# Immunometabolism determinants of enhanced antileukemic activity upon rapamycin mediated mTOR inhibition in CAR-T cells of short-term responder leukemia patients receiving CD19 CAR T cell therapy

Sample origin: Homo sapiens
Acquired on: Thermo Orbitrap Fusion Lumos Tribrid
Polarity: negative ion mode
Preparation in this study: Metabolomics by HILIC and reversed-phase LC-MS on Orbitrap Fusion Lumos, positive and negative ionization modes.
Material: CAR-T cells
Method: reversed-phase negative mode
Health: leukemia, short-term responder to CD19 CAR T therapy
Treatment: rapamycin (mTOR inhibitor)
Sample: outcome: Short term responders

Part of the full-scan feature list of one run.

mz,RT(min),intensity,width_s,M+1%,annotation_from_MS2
243.9681,1.70,1.5e6,4,9,
157.0119,1.70,1.1e6,5,4,
233.9469,1.70,1.0e6,5,5,
135.0313,1.70,9.4e5,4,5,
146.9831,1.70,9.0e5,4,-,
213.8893,1.71,2.1e6,5,2,
347.0400,1.71,1.9e6,6,11,
255.8223,1.71,8.6e5,9,-,
257.8193,1.71,7.9e5,10,-,
606.0751,1.75,9.8e5,36,21,
565.0479,1.77,7.5e5,39,18,Uridine diphosphate glucose; C15H24N2O17P2 [M-H]-
195.0448,1.78,9.1e7,6,7,
293.9621,1.78,5.4e6,8,-,
114.0276,1.78,2.1e6,5,5,
283.9331,1.78,1.9e6,7,4,
113.0213,1.78,1.7e6,5,-,
294.9698,1.78,1.1e6,5,9,
435.0614,1.78,8.9e5,6,13,
444.0089,1.78,4.7e6,5,18,
413.0794,1.78,4.5e6,5,14,
194.0394,1.78,2.6e6,5,-,
465.9907,1.78,1.6e6,5,20,
188.9802,1.78,1.5e6,6,-,
191.0203,1.80,2.2e6,5,6,Citric acid; C6H8O7 [M-H]-
112.9803,1.85,7.7e5,3,-,
112.9854,1.88,1.8e8,10,2,
226.9785,1.88,1.1e7,7,5,
248.9604,1.88,4.4e6,9,4,
507.8756,1.90,2.0e6,7,11,
411.8936,1.90,1.1e6,7,9,
439.8885,1.90,8.1e5,7,9,
538.8736,1.90,7.6e5,6,15,
402.8988,1.90,7.4e5,7,11,
112.9880,1.91,2.2e6,5,-,
112.9901,1.91,1.4e6,6,-,
429.8597,1.91,1.1e6,6,8,
351.8435,1.93,2.0e6,7,3,
384.9355,1.93,9.8e5,8,-,
273.8272,1.95,2.0e6,10,3,
112.9813,1.95,9.6e5,8,-,
128.0353,1.99,1.2e7,5,6,C5H6NO3-
196.0228,1.99,7.6e5,6,6,
205.8398,2.07,1.7e6,8,-,
207.8368,2.07,1.6e6,9,-,
207.9312,2.07,1.2e6,19,-,
145.9308,2.07,8.0e5,20,-,
215.8685,2.08,1.2e6,9,2,
225.8974,2.08,1.1e6,15,-,
611.1451,2.08,7.9e5,7,25,
235.9262,2.10,4.0e6,20,-,
198.9363,2.10,1.2e6,24,2,
265.9668,2.18,2.0e6,10,7,
197.8080,2.19,3.2e6,25,-,
195.8111,2.19,2.6e6,25,-,
199.8050,2.19,1.5e6,25,3,
245.9093,2.20,2.0e6,8,4,
121.0443,2.21,6.6e7,6,5,
265.0781,2.21,6.9e6,6,9,
296.0077,2.21,4.9e6,6,-,
281.8861,2.21,4.1e6,7,5,
220.9695,2.21,1.3e6,8,7,
285.8801,2.21,1.2e6,7,5,
440.0418,2.21,9.5e5,5,13,
287.0601,2.21,7.7e5,7,9,
120.0387,2.22,1.3e6,6,-,
205.8398,2.34,1.4e6,46,2,
207.9311,2.34,1.2e6,172,3,
225.8974,2.34,9.3e5,80,3,
145.9309,2.35,8.1e5,18,-,
215.8685,2.36,1.0e6,49,2,
235.9261,2.50,4.0e6,173,-,
145.9309,2.61,7.8e5,21,-,
112.9857,3.02,2.4e6,67,-,
267.0734,3.10,1.3e6,7,11,
112.9856,4.07,2.2e6,5,-,
112.9857,4.15,2.3e6,55,-,
430.0746,5.24,1.0e6,11,-,
112.9856,5.24,2.4e6,19,-,
233.0625,5.25,1.5e6,12,10,
165.0751,5.26,3.9e6,9,9,
716.2334,5.26,1.3e6,7,38,
431.0814,5.26,9.5e5,9,18,
596.1570,5.26,9.1e5,8,30,
550.1513,5.26,8.2e5,8,42,
319.0133,5.27,1.2e6,14,-,
112.9857,5.46,2.2e6,20,-,
112.9857,5.78,2.2e6,13,-,
112.9857,6.23,2.3e6,61,-,
112.9856,6.97,2.2e6,4,-,
112.9857,7.25,2.2e6,25,-,
327.1280,7.43,8.2e5,33,15,
112.9857,7.52,2.2e6,11,-,
112.9857,7.77,2.2e6,10,-,
112.9857,7.86,2.2e6,2,-,
112.9857,7.91,2.2e6,5,-,
116.9286,7.91,8.9e5,10,-,
112.9857,8.15,2.2e6,14,-,
116.9286,8.15,8.8e5,16,-,
112.9857,8.21,2.1e6,2,-,
112.9857,8.28,2.2e6,5,-,
112.9857,8.51,2.3e6,13,-,
198.9364,8.58,2.4e6,230,-,
180.9735,8.58,7.8e5,100,-,
112.9856,8.70,2.3e6,12,-,
174.9561,8.88,9.0e5,410,-,
112.9856,9.05,2.4e6,32,-,
150.0679,9.15,1.6e6,2,-,
106.0776,9.19,6.9e6,3,-,
369.0946,9.19,1.1e6,6,-,
116.9286,9.19,8.9e5,72,-,
151.0704,9.20,2.0e8,5,0,
150.0684,9.20,9.0e6,5,-,
173.0526,9.20,8.0e6,6,-,
325.1308,9.20,4.8e6,5,-,
356.0605,9.20,4.5e6,5,-,
347.1128,9.20,3.3e6,6,-,
365.0760,9.20,2.0e6,5,9,
357.0682,9.20,1.5e6,5,-,
219.0581,9.20,1.2e6,7,-,
341.0958,9.20,1.2e6,5,-,
530.1204,9.20,1.0e6,5,6,
387.0581,9.20,8.0e5,6,9,
379.0502,9.20,7.7e5,6,3,
259.0034,9.23,8.7e5,8,-,
295.9932,9.24,1.1e6,9,3,
241.0404,9.25,7.5e5,9,-,
198.9364,9.35,1.9e6,81,-,
116.9286,9.45,8.2e5,4,-,
112.9857,9.46,2.4e6,4,-,
116.9286,9.51,8.7e5,3,-,
112.9856,9.52,2.4e6,3,-,
112.9856,9.72,2.5e6,12,-,
112.9856,9.77,2.5e6,3,-,
116.9285,9.77,9.4e5,15,-,
112.9856,9.81,2.5e6,3,-,
116.9285,9.81,1.0e6,3,-,
116.9285,9.91,1.1e6,11,-,
116.9285,10.05,1.1e6,3,-,
178.0510,10.05,7.6e5,4,9,
165.0193,10.11,7.7e5,23,-,
116.9286,10.12,1.3e6,5,-,
116.9286,10.26,1.4e6,7,-,
112.9856,10.34,2.7e6,22,-,C2F3O2-
112.9856,10.40,2.8e6,3,-,C2F3O2-
116.9286,10.40,1.4e6,9,-,
112.9856,10.51,2.9e6,6,-,C2F3O2-
116.9285,10.51,1.6e6,6,-,
116.9285,10.55,1.6e6,5,-,
112.9856,10.58,3.2e6,5,-,C2F3O2-
235.9261,10.58,3.0e6,192,-,
173.0819,10.67,2.0e6,5,8,C8H13O4-
112.9856,10.76,3.7e6,22,-,C2F3O2-
116.9285,10.93,1.8e6,22,-,
127.0765,10.95,9.2e5,7,-,
171.0663,10.96,3.9e6,7,9,C8H11O4-
116.9285,11.09,1.9e6,11,-,
112.9856,11.10,3.5e6,11,-,C2F3O2-
187.0976,11.17,5.1e6,5,11,
116.9285,11.20,2.1e6,6,-,
112.9856,11.23,3.6e6,9,-,C2F3O2-
116.9285,11.29,2.1e6,3,-,
227.0926,11.34,1.0e6,5,13,C11H15O5-
116.9285,11.35,2.0e6,3,-,
112.9856,11.40,3.8e6,5,-,C2F3O2-
116.9285,11.43,2.2e6,5,-,
353.0488,11.45,2.0e6,6,24,
112.9856,11.49,3.8e6,3,-,C2F3O2-
116.9285,11.52,2.3e6,6,-,
112.9856,11.52,3.8e6,3,-,C2F3O2-
228.9939,11.52,9.2e5,68,-,C4H3F6O4-
112.9856,11.57,3.8e6,2,-,
116.9285,11.57,2.5e6,2,-,
174.9561,11.57,1.0e6,224,-,
201.1133,11.63,3.8e6,4,12,C10H17O4-
116.9285,11.63,2.5e6,4,-,
112.9856,11.67,3.6e6,7,-,C2F3O2-
116.9286,11.71,2.6e6,4,-,
116.9286,11.75,2.6e6,3,-,
299.1865,11.79,8.9e5,23,18,C16H27O5-
228.1605,11.83,3.3e6,5,13,
241.0105,11.85,8.6e5,88,-,C6H4F7O2-
112.9856,11.91,3.6e6,9,-,C2F3O2-
116.9286,11.91,3.0e6,9,-,
259.0010,11.92,1.4e6,65,8,
112.9856,11.96,3.7e6,3,-,C2F3O2-
228.9909,12.01,1.2e6,16,-,C4H3F6O4-
112.9856,12.03,3.8e6,6,-,
180.9895,12.03,8.0e5,47,-,
215.1288,12.04,3.5e6,4,13,C11H19O4-
116.9285,12.05,3.2e6,6,-,
247.0008,12.08,1.4e6,19,6,
112.9856,12.09,3.8e6,3,-,
116.9285,12.16,3.7e6,10,-,
112.9856,12.20,4.0e6,7,-,
242.1762,12.21,7.9e6,5,14,C13H24NO3-
116.9285,12.26,3.8e6,3,-,
112.9856,12.27,4.0e6,3,-,
261.0572,12.27,9.0e5,4,-,
279.0070,12.32,2.1e6,8,8,
192.9894,12.36,1.1e6,57,-,
274.9953,12.37,7.8e5,80,-,
116.9285,12.41,4.5e6,10,-,
246.9812,12.42,1.7e6,7,-,
223.0000,12.42,1.3e6,29,-,C6H2F7O-
112.9856,12.44,4.4e6,10,-,C2F3O2-
229.1445,12.44,2.3e6,5,13,
273.0166,12.44,1.0e6,70,10,
303.2178,12.45,9.3e5,4,-,
112.9856,12.48,4.4e6,2,-,C2F3O2-
116.9285,12.48,4.3e6,2,-,
276.9914,12.48,1.1e6,64,-,
281.1756,12.48,1.1e6,4,17,
325.1658,12.48,7.9e5,6,20,
238.9948,12.49,1.0e6,21,-,
218.9884,12.49,9.4e5,19,-,
264.9914,12.51,3.1e6,8,6,
220.9843,12.52,8.3e5,27,-,
260.9972,12.52,7.6e5,31,-,
112.9856,12.52,4.6e6,13,-,C2F3O2-
296.9979,12.56,2.4e6,6,8,
186.9988,12.61,7.5e5,55,-,
265.1477,12.64,2.9e6,42,13,C12H26O4S [M-H]-
324.9924,12.64,8.1e5,68,-,
278.9877,12.66,1.3e6,9,-,
116.9285,12.70,5.1e6,14,-,
207.1026,12.70,1.0e6,5,-,
329.0043,12.70,9.2e5,27,-,
229.0093,12.70,8.8e5,21,-,
214.9937,12.73,8.9e5,42,-,
305.0230,12.75,1.1e6,56,-,
240.9906,12.78,2.5e6,5,7,
193.0870,12.78,1.8e6,5,11,
243.1601,12.79,2.5e6,4,14,C13H23O4-
291.0074,12.79,2.0e6,55,-,
283.0009,12.80,1.2e6,53,-,
285.2070,12.81,2.9e6,9,17,
319.0020,12.81,9.5e5,72,-,
333.0176,12.81,7.7e5,81,-,
287.0125,12.83,8.2e5,46,-,
256.9854,12.84,3.4e6,5,5,
303.0073,12.85,8.1e5,59,-,
337.0292,12.86,1.1e6,48,-,
258.9812,12.87,9.7e5,8,-,
311.1688,12.88,1.1e6,79,21,C17H27O3S-
305.0034,12.89,1.3e6,39,-,
361.0102,12.89,1.1e6,63,-,
253.1446,12.89,9.3e5,4,-,
356.9988,12.90,1.6e6,36,-,
272.9969,12.90,8.0e5,49,-,
320.9980,12.94,1.2e6,29,-,
318.9825,12.94,7.6e5,37,-,
262.9946,12.94,7.5e5,69,-,
116.9285,12.95,6.1e6,17,-,
300.9918,12.95,1.2e6,51,-,
335.0136,12.95,7.8e5,60,-,
281.0031,12.95,7.8e5,21,-,
336.9925,12.98,8.1e5,80,-,
331.2491,12.99,5.3e6,4,19,
346.9947,12.99,9.6e5,20,-,
323.0136,13.00,1.9e6,60,-,
284.9969,13.00,9.3e5,51,-,
314.9887,13.01,1.8e6,5,-,
447.1344,13.01,1.5e6,11,22,
274.9759,13.04,1.8e6,4,-,
353.0041,13.06,1.0e6,62,-,
393.0170,13.06,7.5e5,68,-,
116.9285,13.08,6.6e6,5,-,
379.0008,13.10,1.2e6,57,-,
204.9893,13.11,8.7e5,52,-,
116.9285,13.12,6.7e6,3,-,
309.1710,13.12,1.8e6,5,19,C17H25O5-
338.9885,13.12,9.2e5,25,-,
257.1758,13.13,8.9e5,5,-,
236.1054,13.14,2.7e6,4,12,
221.1547,13.14,1.8e6,4,18,
279.1598,13.14,1.1e6,5,18,
361.1633,13.14,9.1e5,4,-,
293.1760,13.15,8.8e6,4,18,C17H25O4-
308.9980,13.16,1.6e6,59,-,
374.9892,13.16,1.1e6,35,-,
207.1390,13.18,3.1e6,7,14,
191.1078,13.18,2.0e6,6,-,
332.9982,13.20,8.7e5,61,-,
357.0161,13.20,8.1e5,34,-,
325.0097,13.21,1.0e6,29,-,
374.2447,13.22,2.6e6,4,23,
420.2506,13.22,1.2e6,4,21,
337.0098,13.22,1.0e6,36,-,
365.0043,13.22,7.5e5,68,-,
302.9880,13.22,7.4e5,44,-,
298.9943,13.23,9.5e5,11,-,
317.0039,13.23,8.6e5,65,-,
355.0197,13.24,1.8e6,58,11,
341.0040,13.24,1.7e6,96,-,
309.1710,13.26,1.5e6,5,18,
395.2437,13.27,1.8e6,4,23,
406.9958,13.27,7.8e5,58,-,
285.2070,13.30,1.1e6,6,-,C16H29O4-
370.9947,13.32,9.2e5,41,-,
385.0104,13.32,7.8e5,67,-,
411.0080,13.32,7.7e5,66,-,
322.9942,13.33,1.1e6,41,-,
343.0004,13.33,1.1e6,25,-,
403.0015,13.36,8.1e5,54,-,
239.1289,13.37,2.0e6,4,17,C13H19O4-
195.1390,13.37,1.2e6,4,-,
417.0171,13.37,9.5e5,54,-,
397.0107,13.37,8.7e5,53,-,
375.0068,13.38,1.0e6,38,-,
363.0075,13.38,8.9e5,54,-,
377.0044,13.38,8.6e5,51,-,
116.9285,13.44,8.2e6,19,-,
355.0003,13.44,1.3e6,27,-,
395.0139,13.44,7.6e5,65,-,
387.0259,13.44,1.1e6,69,-,
394.9952,13.44,7.6e5,44,-,
431.1842,13.45,6.0e6,4,23,
313.2387,13.45,1.5e6,5,19,
331.0015,13.46,7.4e5,60,-,
293.1762,13.48,3.2e6,4,16,C17H25O4-
285.2070,13.48,1.8e6,5,17,
116.9285,13.49,8.5e6,2,-,
415.0018,13.49,9.8e5,51,-,
194.0823,13.50,3.5e6,4,11,
435.0077,13.51,1.0e6,51,-,
116.9285,13.53,8.1e6,2,-,
447.0082,13.54,8.1e5,55,-,
116.9285,13.56,8.4e6,2,-,
372.9912,13.58,8.1e5,35,-,
449.0236,13.58,7.6e5,61,-,
452.9985,13.58,7.5e5,43,-,
419.0139,13.59,8.3e5,47,-,
467.0140,13.59,8.2e5,57,-,
439.0202,13.59,7.4e5,44,-,
655.1483,13.64,1.2e6,4,30,
485.0046,13.77,7.6e5,48,-,
116.9285,13.83,9.1e6,3,-,
662.3316,13.86,7.4e5,4,33,
116.9285,13.98,9.7e6,8,-,
524.2782,14.01,1.4e6,4,32,LPE 22:6; C27H44NO7P [M-H]-
112.9856,14.03,5.1e6,88,-,C2F3O2-
500.2783,14.06,3.7e6,4,28,
239.0674,14.08,8.8e5,4,-,C10H11N2O5-
526.2939,14.20,1.1e6,5,31,
747.5660,14.20,1.1e6,88,-,
233.1547,14.21,1.6e6,4,15,
288.9410,14.22,7.6e5,5,-,
221.1547,14.26,2.3e6,4,13,
327.2542,14.26,9.2e5,6,23,
830.5905,14.40,8.1e5,95,-,PC 36:2; C44H84NO8P [M+HCOO]-
372.1429,14.43,9.2e5,49,27,
116.9285,14.45,9.9e6,6,-,
854.5908,14.50,8.6e5,94,-,PC 38:4; C46H84NO8P [M+HCOO]-
116.9285,14.52,1.1e7,6,-,
250.1449,14.65,3.0e6,4,14,
804.5743,14.66,1.1e6,96,-,
828.5738,14.70,1.0e6,82,-,
116.9285,14.71,1.0e7,18,-,
826.5603,14.81,2.1e6,96,54,
802.5602,14.82,2.4e6,85,-,
249.1496,14.83,1.1e6,4,-,C15H21O3-
803.5637,14.85,1.1e6,77,-,
369.3009,14.94,1.3e6,6,23,
766.5391,14.96,8.4e5,48,-,
293.1793,14.98,2.9e6,61,15,C14H29O4S-
339.2905,15.06,8.7e5,6,23,
165.0409,15.18,7.5e5,7,-,
116.9285,15.19,1.0e7,19,-,
116.9285,15.45,1.1e7,14,-,
321.2106,15.46,9.5e5,84,-,
182.9886,15.48,1.2e7,178,-,C3HF6O2-
116.9285,15.51,1.2e7,5,-,
117.9286,15.51,1.4e6,189,-,
411.3483,15.58,1.4e6,6,30,
228.9940,15.59,3.4e6,151,-,C4H3F6O4-
116.9285,15.63,1.0e7,2,-,
100.9336,15.63,6.8e6,31,-,
144.9235,15.64,7.8e6,31,-,
115.9207,15.64,5.8e6,36,-,
465.4315,15.64,8.6e5,8,30,
134.8946,15.66,1.0e6,10,-,
116.9285,15.67,1.2e7,7,-,
115.9207,15.67,6.6e6,8,-,
173.0455,15.67,9.6e5,102,-,C7H9O5-
144.9234,15.68,8.6e6,4,-,
100.9336,15.68,7.3e6,4,-,
298.9431,15.73,1.2e7,21,4,
381.3374,15.75,1.2e6,5,24,
223.0284,15.75,9.0e5,5,-,
239.0597,15.75,8.1e5,4,-,
100.9336,15.76,7.2e6,4,-,
144.9235,15.81,8.9e6,6,-,
326.9888,15.81,1.1e6,97,-,
101.9338,15.98,1.1e6,60,-,
116.9285,15.99,1.2e7,3,-,
132.9234,15.99,4.9e6,61,-,
145.9236,15.99,1.1e6,62,-,
144.9235,16.00,9.9e6,12,-,
100.9336,16.00,8.5e6,14,-,
115.9207,16.00,7.5e6,49,-,
